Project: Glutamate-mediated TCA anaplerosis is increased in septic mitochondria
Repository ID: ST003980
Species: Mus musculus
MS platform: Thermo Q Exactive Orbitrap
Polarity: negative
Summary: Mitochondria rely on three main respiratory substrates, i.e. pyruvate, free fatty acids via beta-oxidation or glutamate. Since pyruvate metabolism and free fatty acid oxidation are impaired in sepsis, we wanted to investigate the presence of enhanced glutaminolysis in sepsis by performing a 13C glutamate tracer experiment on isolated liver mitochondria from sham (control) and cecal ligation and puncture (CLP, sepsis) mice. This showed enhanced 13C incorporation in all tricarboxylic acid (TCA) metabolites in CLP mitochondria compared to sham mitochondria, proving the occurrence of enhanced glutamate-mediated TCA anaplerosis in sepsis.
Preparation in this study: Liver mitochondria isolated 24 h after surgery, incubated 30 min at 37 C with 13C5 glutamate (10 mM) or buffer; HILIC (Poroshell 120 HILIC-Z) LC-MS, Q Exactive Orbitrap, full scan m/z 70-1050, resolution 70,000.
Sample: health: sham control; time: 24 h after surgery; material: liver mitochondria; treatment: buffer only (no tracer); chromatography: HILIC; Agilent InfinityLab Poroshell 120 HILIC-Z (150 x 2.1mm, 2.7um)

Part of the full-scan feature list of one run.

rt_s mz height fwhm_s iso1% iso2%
1961 603.352 3.9e5 27 - -
1964 844.583 3.8e5 85 - -
1964 241.218 3.5e6 8 16 -
1966 355.298 6.2e5 12 - -
1966 331.268 1.8e6 31 18 -
1966 817.577 1.7e6 190 - -
1967 445.356 1.3e6 35 - -
1967 295.265 7.6e5 15 20 -
1967 529.465 6.2e5 32 39 7
1967 346.288 3.6e5 10 - -
1968 507.374 2.7e5 91 - -
1968 844.604 1.4e6 192 - -
1968 738.508 3.6e5 167 - -
1968 839.561 2.8e5 171 - -
1969 505.377 4.6e6 159 - -
1969 406.309 7.4e5 121 - -
1969 463.330 4.6e5 174 - -
1969 722.513 2.0e6 204 - -
1969 697.439 2.6e5 59 - -
1970 841.577 1.3e6 182 - -
1970 748.528 3.0e5 181 - -
1971 369.277 7.2e5 6 23 -
1971 402.314 1.6e6 5 27 -
1971 462.335 5.8e5 6 27 -
1973 730.553 2.3e5 5 - -
1973 815.562 2.0e5 96 - -
1974 328.226 4.4e5 3 - -
1974 764.523 4.0e5 180 - -
1974 1029.791 2.3e5 7 81 -
1975 409.237 4.9e6 9 29 4
1975 677.456 2.2e6 6 49 13
1975 283.244 2.0e6 7 22 -
1975 673.524 1.1e6 9 43 11
1975 491.241 5.3e5 8 26 -
1975 412.212 4.9e5 8 26 -
1975 72.833 4.0e5 5 - -
1975 81.810 3.9e5 7 - -
1975 72.832 2.2e5 5 - -
1975 659.509 1.6e6 10 49 14
1975 395.222 2.5e5 9 - -
1975 789.612 2.0e5 184 - -
1976 773.593 1.1e6 9 62 17
1976 363.211 9.3e5 7 32 29
1976 385.193 1.9e5 5 - -
1976 327.226 1.3e6 8 25 -
1976 325.276 6.9e5 8 - -
1977 425.232 2.4e5 11 - -
1977 739.511 2.0e5 159 - -
1978 279.234 1.3e6 10 22 -
1978 767.542 2.4e5 159 - -
1979 487.413 4.8e5 12 - -
1980 526.461 2.6e5 10 - -
1980 323.221 4.3e5 8 20 -
1980 358.284 3.8e5 14 - -
1983 816.574 3.4e6 193 - -
1983 761.581 2.6e6 197 - -
1983 840.574 2.6e6 188 - -
1983 357.281 1.1e6 12 - -
1983 845.608 7.5e5 191 - -
1983 862.594 3.4e5 118 - -
1983 694.482 4.5e5 167 51 -
1984 446.359 3.5e5 11 - -
1984 605.466 2.5e5 14 40 -
1984 346.287 3.6e5 9 - -
1985 506.381 1.3e6 159 - -
1985 297.281 7.8e5 12 - -
1986 341.271 4.4e5 7 21 -
1987 311.297 1.5e6 27 - -
1987 267.270 4.0e5 6 21 -
1987 313.276 2.1e5 7 - -
1988 461.292 5.2e5 7 37 -
1988 269.286 4.2e5 7 - -
1988 306.244 2.0e5 5 - -
1988 469.403 2.5e5 7 - -
1989 213.079 2.3e6 407 - -
1989 304.228 3.8e5 4 - -
1989 705.510 2.6e5 6 46 -
1990 467.241 5.3e5 9 34 -
1990 413.376 3.1e5 10 24 -
1990 304.246 2.7e5 9 - -
1990 749.593 1.7e6 10 - -
1990 649.524 9.8e5 10 51 12
1990 339.211 5.3e5 6 - -
1990 304.228 4.8e5 6 - -
1990 75.810 4.7e5 7 - -
1990 822.563 3.3e5 49 63 -
1990 361.193 2.1e5 4 - -
1990 707.547 1.9e5 10 - -
1991 629.456 2.3e6 6 46 9
1991 301.218 5.4e5 9 18 74
1991 766.539 4.4e5 166 - -
1991 259.244 4.3e5 9 25 -
1991 396.219 3.8e5 14 28 -
1991 635.509 1.8e6 10 40 -
1991 388.212 5.0e5 9 27 -
1991 654.410 3.3e5 12 - -
1991 742.539 3.0e5 170 - -
1991 1005.792 2.4e5 7 56 -
1991 681.510 2.3e5 6 57 -
1992 750.596 8.3e5 10 30 -
